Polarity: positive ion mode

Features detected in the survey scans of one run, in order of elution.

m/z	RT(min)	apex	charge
149.929	11.36	1.5e1	-
108.515	11.36	1.5e1	-
159.964	11.36	1.4e1	-
102.956	11.36	1.4e1	-
101.098	11.36	1.0e1	-
100.959	11.38	2.5e1	-
705.306	11.38	1.4e1	-
286.906	11.38	9.1e0	-
187.922	11.39	2.4e1	-
142.962	11.41	2.1e1	-
267.898	11.41	1.3e1	-
297.078	11.43	1.5e1	-
142.990	11.44	2.3e1	-
114.957	11.46	2.3e1	-
147.932	11.48	2.0e1	-
146.958	11.48	8.1e0	-
128.954	11.50	1.7e1	-
133.931	11.50	9.1e0	-
170.100	11.50	7.1e0	-
111.970	11.51	1.0e1	-
112.961	11.55	2.2e1	-
103.963	11.55	1.4e1	-
189.928	11.55	1.0e1	-
223.067	11.55	1.0e1	-
171.150	11.55	9.1e0	-
111.522	11.58	1.8e1	-
100.409	11.58	9.1e0	-
100.233	11.58	8.8e0	-
155.966	11.58	7.1e0	-
101.346	11.58	6.3e0	-
179.065	11.58	4.1e0	-
149.022	11.60	1.2e1	-
297.086	11.61	1.7e1	-
100.094	11.61	7.3e0	-
185.921	11.63	1.9e1	-
125.967	11.63	1.8e1	-
184.922	11.65	1.7e1	-
306.890	11.65	1.3e1	-
179.071	11.65	1.1e1	-
102.012	11.65	8.1e0	-
111.966	11.65	8.1e0	-
267.895	11.67	1.3e1	-
124.962	11.67	1.1e1	-
116.971	11.67	1.1e1	-
102.090	11.68	1.1e1	-
119.958	11.70	2.2e1	-
174.953	11.70	8.1e0	-
100.568	11.70	5.1e0	-
109.971	11.73	1.3e1	-
110.976	11.73	1.0e1	-
183.923	11.75	1.1e1	-
114.961	11.77	2.2e1	-
155.967	11.77	7.1e0	-
263.887	11.77	6.1e0	-
159.968	11.78	1.7e1	-
185.924	11.78	1.1e1	-
613.424	11.78	8.1e0	-
102.094	11.78	8.1e0	-
112.516	11.80	1.4e1	-
113.016	11.80	1.1e1	-
171.152	11.80	9.2e0	-
172.983	11.80	5.1e0	-
149.935	11.82	2.0e1	-
111.520	11.82	1.8e1	-
178.988	11.82	1.5e1	-
246.874	11.82	9.1e0	-
187.928	11.84	2.3e1	-
250.860	11.84	2.0e1	-
267.892	11.84	1.2e1	-
110.979	11.84	1.0e1	-
108.906	11.84	9.1e0	-
189.923	11.84	9.1e0	-
126.959	11.84	8.1e0	-
133.928	11.84	7.1e0	-
100.060	11.84	6.3e0	-
103.961	11.85	1.4e1	-
106.516	11.85	6.1e0	-
153.958	11.87	1.9e1	-
114.968	11.90	1.8e1	-
128.954	11.90	1.7e1	-
244.884	11.90	1.5e1	-
391.291	11.90	1.3e1	-
425.192	11.90	8.3e0	-
179.070	11.90	5.1e0	-
156.990	11.92	1.7e1	-
660.481	11.92	1.5e1	-
100.215	11.92	9.6e0	-
257.850	11.92	5.1e0	-
100.078	11.94	1.4e1	-
149.021	11.94	1.1e1	-
223.072	11.94	6.1e0	-
673.305	11.94	5.1e0	-
272.885	11.94	5.1e0	-
185.919	11.95	1.2e1	-
135.926	11.95	9.1e0	-
211.434	11.95	7.1e0	-
284.910	11.97	1.4e1	-
391.282	11.97	1.2e1	-
153.129	11.97	1.0e1	-
183.927	11.97	7.1e0	-
511.234	11.99	1.4e1	2
242.889	11.99	1.4e1	-
391.814	11.99	1.0e1	-
130.969	11.99	9.7e0	-
181.922	12.01	1.5e1	-
187.924	12.02	2.4e1	-
485.388	12.02	2.4e1	-
250.864	12.02	1.4e1	-
267.888	12.02	9.6e0	-
100.350	12.02	8.8e0	-
281.047	12.02	8.1e0	-
454.370	12.04	2.3e1	-
223.987	12.04	1.5e1	-
101.095	12.04	1.1e1	-
149.931	12.06	2.0e1	-
423.328	12.06	1.7e1	-
100.117	12.06	7.1e0	-
184.926	12.07	1.9e1	-
498.384	12.07	1.4e1	-
181.926	12.07	1.1e1	-
119.957	12.09	1.5e1	-
100.240	12.12	5.2e0	-
282.052	12.12	5.1e0	-
142.994	12.14	2.5e1	-
410.351	12.14	1.6e1	-
297.080	12.14	1.6e1	-
211.428	12.14	8.1e0	-
393.790	12.14	6.1e0	-
124.959	12.16	1.8e1	-
179.070	12.16	9.1e0	-
248.867	12.18	8.1e0	-
361.787	12.18	5.1e0	-
113.014	12.19	1.6e1	-
349.138	12.19	1.4e1	-
108.965	12.19	1.3e1	-
124.961	12.21	1.2e1	-
793.497	12.21	1.2e1	-
100.561	12.21	7.0e0	-
100.761	12.23	5.2e0	-
615.424	12.24	1.2e1	-
128.030	12.24	1.0e1	-
102.954	12.24	9.1e0	-
131.974	12.24	5.5e0	-
181.929	12.26	1.1e1	-
183.962	12.26	8.1e0	-
101.439	12.26	7.2e0	-
286.902	12.28	1.3e1	-
371.309	12.28	5.5e0	-
135.971	12.31	2.2e1	-
184.921	12.33	1.5e1	-
102.091	12.33	1.0e1	-
144.957	12.33	8.3e0	-
133.933	12.33	8.1e0	-
100.825	12.33	7.1e0	-
144.982	12.35	1.3e1	-
149.936	12.36	2.2e1	-
313.902	12.36	1.3e1	-
281.049	12.36	1.0e1	-
100.312	12.36	8.3e0	-
105.960	12.36	6.1e0	-
284.908	12.38	1.8e1	-
161.968	12.38	8.3e0	-
213.891	12.38	7.1e0	-
113.015	12.41	1.3e1	-
130.970	12.41	5.1e0	-
155.968	12.43	7.1e0	-
297.082	12.45	1.4e1	-
484.373	12.45	1.1e1	-
248.857	12.46	7.1e0	-
110.019	12.50	6.2e0	-
102.088	12.52	9.1e0	-
153.124	12.53	1.0e1	-
125.966	12.55	1.8e1	-
183.928	12.55	8.2e0	-
142.987	12.57	2.3e1	-
297.085	12.57	1.9e1	1
128.949	12.57	1.4e1	-
100.420	12.57	8.2e0	-
392.292	12.57	8.1e0	-
126.961	12.58	7.1e0	-
441.202	12.60	1.4e1	-
128.033	12.60	1.1e1	-
335.272	12.60	9.1e0	-
100.885	12.60	4.7e0	-
247.878	12.62	1.5e1	-
246.883	12.62	1.2e1	-
124.962	12.62	1.2e1	-
363.812	12.62	8.1e0	-
171.151	12.62	7.1e0	-
147.937	12.65	2.4e1	-
103.964	12.65	1.2e1	-
335.272	12.65	9.1e0	-
250.858	12.67	1.6e1	-
114.962	12.67	1.5e1	-
242.887	12.67	1.1e1	-
108.965	12.67	1.0e1	-
297.082	12.69	1.7e1	-
187.924	12.69	1.4e1	-
109.970	12.69	1.1e1	-
181.921	12.69	1.1e1	-
